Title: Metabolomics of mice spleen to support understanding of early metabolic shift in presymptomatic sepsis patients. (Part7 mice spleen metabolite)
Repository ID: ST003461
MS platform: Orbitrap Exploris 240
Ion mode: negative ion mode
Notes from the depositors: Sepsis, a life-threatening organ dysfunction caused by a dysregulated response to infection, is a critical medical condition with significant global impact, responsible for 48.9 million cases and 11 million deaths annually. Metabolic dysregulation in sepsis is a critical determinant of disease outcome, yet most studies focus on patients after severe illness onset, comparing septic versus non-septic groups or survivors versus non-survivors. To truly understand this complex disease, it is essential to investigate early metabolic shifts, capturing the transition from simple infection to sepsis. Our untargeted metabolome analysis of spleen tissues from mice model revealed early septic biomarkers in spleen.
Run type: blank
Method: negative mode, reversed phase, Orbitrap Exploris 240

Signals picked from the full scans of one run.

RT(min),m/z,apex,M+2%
9.63,123.902,2.2e5,-
9.65,68.996,1.1e6,-
9.71,219.951,1.1e5,-
9.79,223.901,1.1e5,-
9.88,68.996,1.1e6,-
9.93,100.934,2.1e6,-
9.95,337.206,6.9e5,-
9.98,606.039,3.3e5,27
9.98,596.010,1.7e5,63
9.98,223.901,1.1e5,-
10.03,407.187,1.5e5,-
10.04,339.200,1.9e6,4
10.04,68.996,1.3e6,-
10.05,328.099,3.2e5,-
10.07,219.951,1.1e5,-
10.21,68.996,1.1e6,-
10.23,125.873,1.5e6,-
10.23,223.901,1.3e5,-
10.26,381.232,5.0e5,-
10.34,223.901,1.2e5,-
10.41,223.901,1.2e5,-
10.41,219.951,1.0e5,-
10.45,102.949,3.9e5,-
10.45,425.258,3.0e5,-
10.51,100.934,1.2e6,-
10.58,469.284,1.7e5,-
10.61,100.934,2.2e6,-
10.68,219.951,1.1e5,-
10.72,513.310,1.3e5,-
10.76,100.934,1.8e6,-
10.77,219.951,1.0e5,-
10.84,219.951,1.1e5,-
10.98,100.934,1.0e6,-
10.99,223.901,1.3e5,-
11.00,219.951,1.2e5,-
11.10,114.918,1.2e5,-
11.12,145.931,2.8e6,-
11.20,219.951,1.1e5,-
11.21,68.996,1.1e6,-
11.34,68.996,1.1e6,-
11.44,223.901,1.4e5,-
11.44,219.951,1.2e5,-
11.65,223.901,1.2e5,-
11.71,68.996,1.1e6,-
11.74,223.901,1.3e5,-
11.76,219.951,1.0e5,-
11.82,68.996,1.1e6,-
11.90,223.901,1.3e5,-
12.00,68.996,1.1e6,-
12.10,200.859,1.1e5,-
12.11,100.934,2.5e6,-
12.11,212.911,1.2e5,-
12.14,219.951,1.1e5,-
12.15,223.901,1.2e5,-
12.17,219.951,1.2e5,-
12.28,219.951,1.3e5,-
12.34,223.901,1.2e5,-
12.38,219.951,1.1e5,-
12.41,68.996,1.1e6,-
12.53,68.996,1.1e6,-
12.61,125.873,1.5e6,-
12.61,200.859,1.3e5,-
12.69,123.902,2.5e5,-
12.74,102.934,9.5e4,-
12.75,223.901,1.2e5,-
12.79,219.951,1.2e5,-
12.85,123.902,2.3e5,-
12.86,68.996,1.1e6,-
12.90,223.901,1.3e5,-
12.93,100.934,1.2e6,-
12.98,219.951,1.0e5,-
13.02,454.135,1.4e5,-
13.03,464.164,9.9e4,-
13.06,123.902,2.5e5,-
13.19,219.951,1.0e5,-
13.27,100.934,3.8e6,-
13.27,119.908,3.8e5,-
13.27,200.859,2.5e5,-
13.27,183.856,1.8e5,-
13.27,312.836,1.7e5,-
13.27,225.799,1.0e5,-
13.46,145.931,3.0e6,-
13.47,102.934,9.5e4,-
13.52,68.996,1.1e6,-
13.60,68.996,1.0e6,-
13.61,219.951,1.2e5,-
13.66,223.901,1.2e5,-
13.86,219.951,1.0e5,-
13.98,68.996,1.1e6,-
14.02,219.951,1.2e5,-
14.06,223.901,1.3e5,-
14.16,219.951,1.0e5,-
14.27,125.873,1.5e6,-
14.27,119.908,2.5e5,-
14.27,200.859,1.8e5,-
14.31,68.996,1.2e6,-
14.35,68.996,1.4e6,-
14.40,474.193,3.3e5,-
14.40,450.184,1.4e5,-
14.43,68.996,1.4e6,-
